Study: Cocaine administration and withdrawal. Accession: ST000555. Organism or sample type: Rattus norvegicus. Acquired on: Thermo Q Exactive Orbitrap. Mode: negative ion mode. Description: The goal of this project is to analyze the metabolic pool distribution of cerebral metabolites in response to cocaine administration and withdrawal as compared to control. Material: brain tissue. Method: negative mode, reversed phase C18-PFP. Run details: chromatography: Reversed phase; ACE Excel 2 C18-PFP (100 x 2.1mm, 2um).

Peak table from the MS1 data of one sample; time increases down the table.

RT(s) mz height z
332 985.8 1.5e4 -
332 981.2 1.2e4 -
332 910.4 1.2e4 -
332 978.2 1.1e4 -
332 637.5 1.1e4 -
332 957.1 1.0e4 -
332 644.5 8.3e3 -
332 995.1 7.6e3 -
332 732.6 7.5e3 -
332 443.2 6.6e3 -
332 635.8 6.4e3 -
332 671.7 5.8e3 -
333 382.0 3.4e4 -
333 898.8 3.3e4 -
333 372.3 2.6e4 -
333 869.6 1.9e4 -
333 942.7 1.3e4 -
333 618.6 1.2e4 -
333 982.8 1.2e4 -
333 837.2 1.1e4 -
333 616.5 1.1e4 -
333 199.2 1.0e4 -
333 314.5 1.0e4 -
333 519.5 9.9e3 -
333 818.3 8.5e3 -
333 398.2 8.5e3 -
333 630.9 8.2e3 -
333 598.9 7.2e3 -
333 867.6 7.1e3 -
333 652.4 2.5e4 -
333 898.1 2.4e4 -
333 860.5 2.2e4 -
333 897.1 2.2e4 -
333 792.2 2.0e4 -
333 917.3 1.9e4 -
333 905.4 1.9e4 1
333 950.3 1.1e4 -
333 840.1 6.1e3 -
333 833.7 2.0e4 -
333 915.2 1.9e4 -
333 599.5 1.6e4 -
333 792.5 1.3e4 1
333 584.3 1.0e4 -
333 962.3 9.0e3 -
333 776.1 8.8e3 -
333 952.4 8.5e3 -
333 390.4 8.1e3 -
333 723.6 6.7e3 -
333 507.5 6.4e3 -
333 702.7 6.3e3 -
333 242.5 5.9e3 -
334 433.4 1.9e4 -
334 115.0 1.8e4 -
334 884.3 1.1e4 -
334 850.9 1.0e4 -
334 804.3 9.0e3 -
334 977.7 8.3e3 -
334 396.2 8.2e3 -
334 814.3 7.8e3 -
334 394.3 3.2e4 -
334 157.2 1.7e4 -
334 790.6 1.7e4 -
334 583.3 1.1e4 -
334 752.6 8.0e3 -
334 742.5 6.9e3 -
335 632.8 3.6e4 -
335 730.4 3.0e4 -
335 687.5 2.9e4 -
335 844.3 2.6e4 -
335 722.7 2.6e4 -
335 297.3 2.5e4 -
335 659.7 2.5e4 -
335 581.9 2.5e4 -
335 666.8 2.4e4 -
335 667.6 2.1e4 -
335 928.1 2.0e4 1
335 933.5 2.0e4 -
335 583.7 1.9e4 -
335 961.0 1.8e4 -
335 815.7 1.7e4 1
335 579.0 1.7e4 -
335 870.5 1.6e4 -
335 854.4 1.6e4 -
335 830.2 1.5e4 -
335 827.8 1.4e4 -
335 945.0 1.4e4 -
335 655.4 1.3e4 -
335 665.6 1.2e4 -
335 379.3 1.1e4 -
335 591.8 1.1e4 -
335 838.3 9.2e3 -
335 710.4 7.1e3 -
335 348.4 6.7e3 -
335 123.0 5.9e3 -
335 473.5 3.2e4 -
335 965.9 3.0e4 -
335 965.0 2.7e4 -
335 918.2 2.6e4 -
335 447.6 2.5e4 -
335 366.0 2.4e4 -
